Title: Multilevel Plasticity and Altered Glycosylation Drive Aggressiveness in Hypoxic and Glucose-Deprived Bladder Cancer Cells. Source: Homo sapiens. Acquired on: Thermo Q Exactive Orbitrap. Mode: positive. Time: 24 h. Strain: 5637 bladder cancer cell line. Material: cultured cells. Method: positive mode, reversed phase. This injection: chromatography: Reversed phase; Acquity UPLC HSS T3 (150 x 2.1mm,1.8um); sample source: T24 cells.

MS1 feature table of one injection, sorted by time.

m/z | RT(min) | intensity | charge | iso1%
174.1891 | 8.93 | 4.3e4 | - | -
184.0028 | 8.96 | 2.7e5 | - | -
99.5316 | 8.96 | 1.1e5 | - | -
399.7694 | 8.96 | 1.1e5 | - | -
168.0253 | 8.96 | 7.0e4 | - | -
265.2158 | 8.96 | 5.2e4 | - | -
447.3466 | 8.96 | 5.2e4 | - | -
307.2264 | 8.98 | 2.9e5 | - | -
324.2529 | 8.98 | 2.8e5 | - | -
136.0167 | 8.98 | 1.4e5 | - | -
329.2084 | 8.98 | 1.1e5 | - | -
386.2553 | 8.98 | 8.0e4 | - | -
297.2418 | 8.98 | 7.4e4 | - | -
225.0293 | 8.98 | 7.3e4 | - | -
198.9784 | 8.98 | 6.2e4 | - | -
206.1175 | 8.98 | 5.3e4 | - | -
278.2687 | 9.00 | 3.0e5 | - | -
283.2240 | 9.00 | 2.6e5 | - | -
107.0706 | 9.00 | 1.3e5 | - | -
89.0603 | 9.00 | 8.8e4 | - | -
327.2502 | 9.00 | 6.8e4 | - | -
336.1284 | 9.02 | 6.7e4 | - | -
221.1535 | 9.02 | 5.9e4 | - | -
178.1589 | 9.02 | 5.9e4 | - | -
273.2057 | 9.04 | 2.0e5 | - | -
149.0731 | 9.04 | 1.4e5 | - | -
135.9804 | 9.04 | 1.4e5 | - | -
170.1175 | 9.04 | 1.1e5 | - | -
259.1903 | 9.04 | 6.2e4 | - | -
319.1516 | 9.04 | 5.0e4 | - | -
279.2861 | 9.07 | 6.6e4 | - | -
113.0964 | 9.07 | 5.7e4 | - | -
120.0891 | 9.07 | 5.4e4 | - | -
319.2839 | 9.07 | 4.9e4 | - | -
135.1017 | 9.07 | 4.8e4 | - | -
468.3890 | 9.07 | 4.6e4 | - | -
228.2320 | 9.09 | 3.0e5 | - | -
336.3104 | 9.09 | 1.4e5 | - | -
177.1637 | 9.09 | 5.3e4 | - | -
436.3546 | 9.11 | 1.3e5 | - | -
279.2314 | 9.11 | 6.5e4 | - | -
380.3371 | 9.11 | 5.6e4 | - | -
207.1590 | 9.11 | 5.3e4 | - | -
185.1537 | 9.11 | 5.2e4 | - | -
275.2580 | 9.11 | 5.2e4 | - | -
383.2224 | 9.11 | 4.7e4 | - | -
546.3999 | 9.13 | 5.3e4 | - | -
83.0862 | 9.13 | 4.5e4 | - | -
95.0860 | 9.13 | 4.4e4 | - | -
189.1102 | 9.13 | 4.4e4 | - | -
149.0126 | 9.16 | 1.7e5 | - | -
185.1146 | 9.16 | 6.6e4 | - | -
114.0592 | 9.16 | 5.5e4 | - | -
101.0795 | 9.16 | 5.2e4 | - | -
502.3735 | 9.18 | 5.6e4 | - | -
139.0753 | 9.18 | 5.3e4 | - | -
188.9576 | 9.18 | 5.2e4 | - | -
81.0535 | 9.18 | 4.8e4 | - | -
370.2949 | 9.20 | 1.3e5 | - | -
369.1247 | 9.20 | 1.1e5 | - | -
279.1831 | 9.20 | 8.5e4 | - | -
414.3210 | 9.20 | 8.3e4 | - | -
168.1382 | 9.20 | 5.6e4 | - | -
499.5065 | 9.20 | 4.5e4 | - | -
172.1331 | 9.22 | 2.3e5 | - | -
326.2685 | 9.22 | 1.5e5 | - | -
331.2240 | 9.22 | 9.6e4 | - | -
299.2578 | 9.22 | 7.6e4 | - | -
81.3935 | 9.22 | 5.7e4 | - | -
149.1324 | 9.22 | 5.6e4 | - | -
97.0653 | 9.22 | 5.2e4 | - | -
468.4562 | 9.22 | 4.7e4 | - | -
138.0912 | 9.25 | 6.8e4 | - | -
300.2531 | 9.25 | 4.3e4 | - | -
279.1314 | 9.27 | 6.4e4 | - | -
247.2264 | 9.27 | 4.4e4 | - | -
611.1831 | 9.27 | 4.3e4 | - | -
186.1853 | 9.27 | 4.2e4 | - | -
247.2055 | 9.29 | 5.4e4 | - | -
525.5226 | 9.29 | 4.1e4 | - | -
291.2314 | 9.31 | 1.1e5 | - | -
533.4542 | 9.31 | 4.4e4 | - | -
331.0017 | 9.34 | 5.6e4 | - | -
507.4754 | 9.34 | 4.6e4 | - | -
206.0994 | 9.34 | 3.7e4 | - | -
305.2471 | 9.36 | 7.1e4 | - | -
419.3155 | 9.36 | 7.0e4 | - | -
164.1263 | 9.36 | 6.4e4 | - | -
114.0980 | 9.36 | 5.8e4 | - | -
136.0313 | 9.38 | 1.8e5 | - | -
149.0345 | 9.38 | 1.3e5 | - | -
322.2737 | 9.38 | 1.1e5 | - | -
174.1356 | 9.38 | 4.4e4 | - | -
227.2004 | 9.38 | 3.9e4 | - | -
538.1624 | 9.40 | 5.0e4 | - | -
102.1006 | 9.40 | 4.9e4 | - | -
174.1194 | 9.40 | 4.1e4 | - | -
90.0749 | 9.43 | 6.1e4 | - | -
211.1329 | 9.43 | 5.6e4 | - | -
130.1505 | 9.43 | 4.4e4 | - | -
155.1178 | 9.43 | 3.8e4 | - | -
218.1903 | 9.43 | 3.4e4 | - | -
744.5514 | 9.45 | 6.9e4 | - | -
468.3890 | 9.45 | 5.2e4 | - | -
172.1154 | 9.47 | 2.1e5 | - | -
136.0651 | 9.47 | 9.7e4 | - | -
90.0919 | 9.47 | 7.9e4 | - | -
383.0702 | 9.47 | 7.8e4 | - | -
424.3628 | 9.47 | 6.0e4 | - | -
279.1377 | 9.47 | 4.0e4 | - | -
466.3289 | 9.49 | 2.7e5 | - | -
114.0982 | 9.49 | 8.4e4 | - | -
102.1337 | 9.49 | 7.0e4 | - | -
279.1855 | 9.49 | 6.1e4 | - | -
472.4878 | 9.49 | 5.4e4 | - | -
483.4750 | 9.49 | 5.1e4 | - | -
174.1195 | 9.49 | 5.0e4 | - | -
102.1556 | 9.49 | 3.9e4 | - | -
425.2141 | 9.52 | 2.2e5 | - | -
754.5336 | 9.52 | 1.3e5 | - | -
293.2471 | 9.54 | 2.8e5 | 1 | 22
600.4669 | 9.54 | 1.2e5 | - | -
103.0951 | 9.54 | 4.6e4 | - | -
523.4901 | 9.54 | 3.5e4 | - | -
139.0752 | 9.56 | 4.8e4 | - | -
199.1305 | 9.56 | 4.7e4 | - | -
507.2713 | 9.58 | 3.1e5 | - | -
228.2321 | 9.58 | 3.0e5 | - | -
171.1379 | 9.58 | 1.8e5 | - | -
289.2370 | 9.58 | 1.5e5 | - | -
336.3256 | 9.58 | 1.5e5 | - | -
556.4410 | 9.58 | 1.2e5 | - | -
127.0755 | 9.58 | 7.6e4 | - | -
177.1022 | 9.58 | 5.9e4 | - | -
570.4569 | 9.61 | 1.3e5 | - | -
614.4818 | 9.61 | 9.0e4 | - | -
512.4151 | 9.63 | 1.6e5 | - | -
84.0857 | 9.63 | 4.3e4 | - | -
199.1692 | 9.65 | 2.5e5 | - | -
468.3892 | 9.65 | 2.4e5 | - | -
111.1172 | 9.65 | 2.0e5 | - | -
287.2214 | 9.65 | 9.5e4 | - | -
708.5422 | 9.65 | 7.7e4 | - | -
574.5336 | 9.65 | 6.0e4 | - | -
311.2561 | 9.65 | 4.8e4 | - | -
424.3629 | 9.67 | 2.6e5 | - | -
526.4307 | 9.67 | 1.9e5 | 1 | 35
768.5491 | 9.67 | 4.3e4 | - | -
120.0891 | 9.67 | 4.3e4 | - | -
185.1536 | 9.67 | 3.9e4 | - | -
380.3369 | 9.70 | 2.9e5 | - | -
319.2840 | 9.70 | 2.9e5 | - | -
482.4048 | 9.70 | 2.3e5 | 1 | 23
438.3786 | 9.70 | 2.2e5 | 1 | 25
297.2400 | 9.70 | 2.1e5 | - | -
363.3101 | 9.70 | 1.2e5 | - | -
811.6012 | 9.70 | 9.4e4 | - | -
675.5416 | 9.70 | 8.0e4 | - | -
832.5819 | 9.70 | 5.8e4 | - | -
725.5558 | 9.70 | 5.6e4 | - | -
704.5211 | 9.72 | 3.2e5 | - | -
782.5658 | 9.72 | 1.9e5 | 1 | 52
834.5975 | 9.72 | 1.6e5 | - | -
394.3526 | 9.72 | 1.6e5 | 1 | 27
350.3262 | 9.72 | 1.4e5 | - | -
780.5503 | 9.72 | 1.3e5 | 1 | 54
289.2734 | 9.72 | 1.1e5 | - | -
184.0732 | 9.72 | 1.0e5 | - | -
755.5370 | 9.72 | 6.6e4 | - | -
214.1260 | 9.72 | 5.9e4 | - | -
658.5084 | 9.72 | 5.5e4 | - | -
554.5652 | 9.72 | 5.2e4 | - | -
125.0000 | 9.72 | 5.0e4 | - | -
525.5228 | 9.72 | 4.8e4 | - | -
763.5920 | 9.72 | 4.6e4 | - | -
701.5572 | 9.74 | 3.1e5 | - | -
809.5853 | 9.74 | 1.2e5 | - | -
306.3000 | 9.74 | 6.5e4 | - | -
377.3259 | 9.74 | 5.1e4 | - | -
281.2471 | 9.74 | 4.6e4 | - | -
84.0771 | 9.74 | 4.1e4 | - | -
114.0992 | 9.76 | 7.0e4 | - | -
588.5496 | 9.76 | 5.3e4 | - | -
145.1223 | 9.76 | 5.2e4 | - | -
215.1252 | 9.79 | 1.8e5 | - | -
352.3057 | 9.79 | 7.3e4 | - | -
117.0913 | 9.79 | 6.3e4 | - | -
174.0888 | 9.79 | 5.1e4 | - | -
378.2638 | 9.79 | 4.9e4 | - | -
245.1358 | 9.81 | 1.2e5 | - | -
165.1135 | 9.81 | 4.1e4 | - | -
285.2421 | 9.83 | 6.2e4 | - | -
193.1587 | 9.83 | 5.7e4 | - | -
363.1715 | 9.85 | 3.2e5 | - | -
109.0845 | 9.85 | 7.9e4 | - | -
97.0653 | 9.85 | 4.7e4 | - | -
508.3759 | 9.88 | 1.9e5 | 1 | 36
149.0335 | 9.88 | 1.0e5 | - | -
229.1407 | 9.88 | 6.0e4 | - | -
139.0752 | 9.88 | 4.0e4 | - | -
